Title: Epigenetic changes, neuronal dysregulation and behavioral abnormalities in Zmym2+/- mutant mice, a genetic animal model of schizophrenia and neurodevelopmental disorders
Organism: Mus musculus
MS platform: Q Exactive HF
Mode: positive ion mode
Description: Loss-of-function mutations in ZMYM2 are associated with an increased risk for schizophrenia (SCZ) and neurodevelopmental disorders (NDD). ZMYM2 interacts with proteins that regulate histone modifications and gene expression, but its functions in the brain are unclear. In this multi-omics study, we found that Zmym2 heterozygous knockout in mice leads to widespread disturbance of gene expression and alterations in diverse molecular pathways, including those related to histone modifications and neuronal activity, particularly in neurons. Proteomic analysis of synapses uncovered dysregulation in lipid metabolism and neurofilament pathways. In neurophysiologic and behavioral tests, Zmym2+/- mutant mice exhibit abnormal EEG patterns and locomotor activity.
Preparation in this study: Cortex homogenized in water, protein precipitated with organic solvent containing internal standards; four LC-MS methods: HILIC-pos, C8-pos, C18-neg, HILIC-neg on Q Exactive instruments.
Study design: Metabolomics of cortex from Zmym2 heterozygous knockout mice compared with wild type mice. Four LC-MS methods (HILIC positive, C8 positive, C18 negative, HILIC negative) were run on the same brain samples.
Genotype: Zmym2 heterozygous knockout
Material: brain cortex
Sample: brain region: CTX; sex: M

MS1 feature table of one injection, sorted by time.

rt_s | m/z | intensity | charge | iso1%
899 | 74.097 | 1.1e6 | - | -
900 | 182.985 | 1.2e6 | - | -
900 | 141.959 | 9.8e5 | - | -
900 | 125.987 | 9.2e5 | - | -
901 | 74.097 | 1.1e6 | - | -
901 | 231.116 | 6.6e5 | - | -
901 | 125.987 | 9.3e5 | - | -
901 | 118.087 | 8.2e5 | - | -
901 | 118.065 | 2.5e5 | - | -
901 | 146.165 | 1.7e6 | - | -
901 | 74.097 | 1.1e6 | - | -
902 | 125.987 | 8.5e5 | - | -
902 | 141.001 | 2.6e5 | - | -
902 | 141.959 | 9.8e5 | - | -
902 | 118.065 | 2.5e5 | - | -
903 | 100.076 | 1.9e6 | - | -
904 | 182.985 | 1.1e6 | - | -
904 | 184.074 | 2.7e5 | - | -
904 | 141.001 | 2.5e5 | - | -
905 | 114.067 | 3.2e5 | - | -
905 | 216.086 | 5.2e5 | - | -
905 | 118.065 | 2.5e5 | - | -
905 | 100.076 | 2.0e6 | - | -
905 | 74.097 | 1.1e6 | - | -
905 | 141.959 | 1.0e6 | - | -
905 | 125.987 | 9.7e5 | - | -
906 | 182.985 | 1.2e6 | - | -
906 | 100.076 | 2.0e6 | - | -
906 | 146.165 | 1.8e6 | - | -
906 | 198.185 | 1.6e6 | - | -
906 | 196.170 | 9.0e5 | - | -
906 | 124.087 | 4.8e5 | - | -
906 | 184.074 | 2.6e5 | - | -
907 | 74.097 | 1.1e6 | - | -
908 | 184.074 | 2.8e5 | - | -
908 | 146.165 | 1.8e6 | - | -
909 | 100.076 | 2.0e6 | - | -
909 | 118.087 | 8.2e5 | - | -
909 | 141.001 | 2.7e5 | - | -
910 | 118.065 | 2.9e5 | - | -
910 | 141.959 | 1.0e6 | - | -
911 | 100.076 | 2.1e6 | - | -
911 | 74.097 | 1.1e6 | - | -
912 | 74.097 | 1.1e6 | - | -
912 | 146.165 | 1.6e6 | - | -
913 | 182.985 | 1.2e6 | - | -
914 | 100.076 | 2.0e6 | - | -
914 | 118.087 | 8.4e5 | - | -
914 | 118.065 | 2.6e5 | - | -
915 | 146.165 | 1.8e6 | - | -
915 | 74.097 | 1.2e6 | - | -
915 | 114.067 | 4.2e5 | - | -
916 | 125.987 | 9.5e5 | - | -
918 | 141.959 | 1.0e6 | - | -
918 | 216.086 | 5.6e5 | - | -
918 | 74.097 | 1.2e6 | - | -
918 | 118.087 | 8.2e5 | - | -
920 | 146.165 | 1.6e6 | - | -
920 | 100.076 | 2.0e6 | - | -
920 | 182.985 | 1.2e6 | - | -
921 | 124.087 | 4.4e5 | - | -
922 | 216.086 | 5.3e5 | - | -
922 | 125.987 | 9.1e5 | - | -
922 | 74.097 | 1.2e6 | - | -
923 | 146.165 | 1.6e6 | - | -
923 | 118.087 | 8.4e5 | - | -
924 | 100.076 | 2.1e6 | - | -
924 | 146.165 | 1.8e6 | - | -
924 | 141.959 | 1.1e6 | - | -
924 | 124.087 | 4.8e5 | - | -
924 | 114.067 | 3.6e5 | - | -
924 | 184.074 | 2.5e5 | - | -
924 | 84.044 | 2.3e5 | - | -
924 | 159.969 | 2.4e5 | - | -
925 | 100.076 | 2.0e6 | - | -
925 | 74.097 | 1.1e6 | - | -
926 | 125.987 | 8.5e5 | - | -
926 | 100.076 | 2.0e6 | - | -
926 | 216.086 | 5.5e5 | - | -
928 | 124.087 | 4.9e5 | - | -
928 | 118.065 | 2.6e5 | - | -
929 | 146.165 | 1.6e6 | - | -
929 | 247.167 | 5.6e5 | - | -
929 | 216.086 | 5.5e5 | - | -
930 | 100.076 | 2.1e6 | - | -
930 | 141.001 | 2.7e5 | - | -
930 | 182.985 | 1.3e6 | - | -
930 | 141.959 | 1.1e6 | - | -
930 | 125.987 | 9.8e5 | - | -
930 | 184.074 | 2.3e5 | - | -
930 | 118.065 | 2.5e5 | - | -
931 | 100.076 | 2.0e6 | - | -
931 | 216.085 | 5.7e5 | - | -
931 | 124.087 | 4.4e5 | - | -
932 | 118.087 | 7.9e5 | - | -
933 | 100.076 | 2.0e6 | - | -
933 | 74.097 | 1.2e6 | - | -
934 | 231.116 | 6.7e5 | - | -
934 | 100.076 | 2.0e6 | - | -
935 | 100.076 | 2.1e6 | - | -
935 | 141.959 | 1.1e6 | - | -
935 | 118.065 | 2.4e5 | - | -
936 | 141.959 | 1.1e6 | - | -
937 | 100.076 | 2.0e6 | - | -
937 | 146.165 | 1.7e6 | - | -
937 | 74.097 | 1.2e6 | - | -
937 | 124.087 | 4.8e5 | - | -
937 | 118.087 | 8.2e5 | - | -
937 | 247.167 | 5.8e5 | - | -
937 | 114.067 | 4.0e5 | - | -
938 | 100.076 | 2.1e6 | - | -
938 | 182.985 | 1.3e6 | - | -
938 | 167.013 | 5.3e5 | - | -
938 | 146.165 | 1.5e6 | - | -
938 | 125.987 | 9.6e5 | - | -
938 | 196.170 | 8.9e5 | - | -
938 | 100.076 | 2.1e6 | - | -
938 | 74.097 | 1.2e6 | - | -
939 | 100.076 | 2.1e6 | - | -
939 | 141.959 | 1.1e6 | - | -
939 | 216.085 | 5.2e5 | - | -
940 | 141.001 | 2.7e5 | - | -
940 | 74.097 | 1.2e6 | - | -
941 | 216.086 | 5.2e5 | - | -
941 | 141.959 | 1.1e6 | - | -
941 | 141.001 | 2.6e5 | - | -
942 | 124.087 | 4.8e5 | - | -
942 | 182.985 | 1.3e6 | - | -
942 | 118.087 | 8.3e5 | - | -
943 | 216.086 | 5.4e5 | - | -
943 | 125.987 | 9.3e5 | - | -
943 | 118.065 | 2.5e5 | - | -
944 | 114.067 | 3.7e5 | - | -
944 | 141.001 | 2.6e5 | - | -
944 | 74.097 | 1.1e6 | - | -
945 | 100.076 | 2.0e6 | - | -
945 | 118.065 | 2.5e5 | - | -
945 | 146.165 | 1.4e6 | - | -
945 | 159.969 | 2.5e5 | 1 | 3
946 | 74.097 | 1.2e6 | - | -
946 | 124.087 | 4.7e5 | - | -
947 | 125.987 | 9.5e5 | - | -
948 | 114.067 | 3.4e5 | - | -
948 | 182.985 | 1.3e6 | - | -
948 | 100.076 | 2.1e6 | - | -
948 | 141.001 | 2.8e5 | - | -
949 | 118.087 | 8.6e5 | - | -
950 | 216.086 | 5.3e5 | - | -
950 | 124.087 | 4.8e5 | - | -
950 | 118.065 | 2.5e5 | - | -
950 | 125.987 | 9.8e5 | - | -
951 | 100.076 | 2.1e6 | - | -
951 | 118.065 | 2.5e5 | - | -
953 | 141.959 | 1.1e6 | - | -
954 | 167.013 | 5.2e5 | - | -
954 | 146.165 | 1.5e6 | - | -
954 | 74.097 | 1.2e6 | - | -
955 | 118.066 | 2.5e5 | - | -
955 | 146.165 | 1.4e6 | - | -
956 | 141.959 | 1.2e6 | - | -
956 | 125.987 | 9.9e5 | - | -
956 | 118.087 | 8.5e5 | - | -
956 | 124.087 | 4.8e5 | - | -
956 | 118.065 | 2.7e5 | - | -
956 | 74.096 | 1.2e6 | - | -
957 | 182.985 | 1.4e6 | - | -
957 | 125.987 | 9.5e5 | - | -
957 | 74.097 | 1.2e6 | - | -
957 | 141.001 | 2.6e5 | - | -
959 | 100.076 | 2.0e6 | - | -
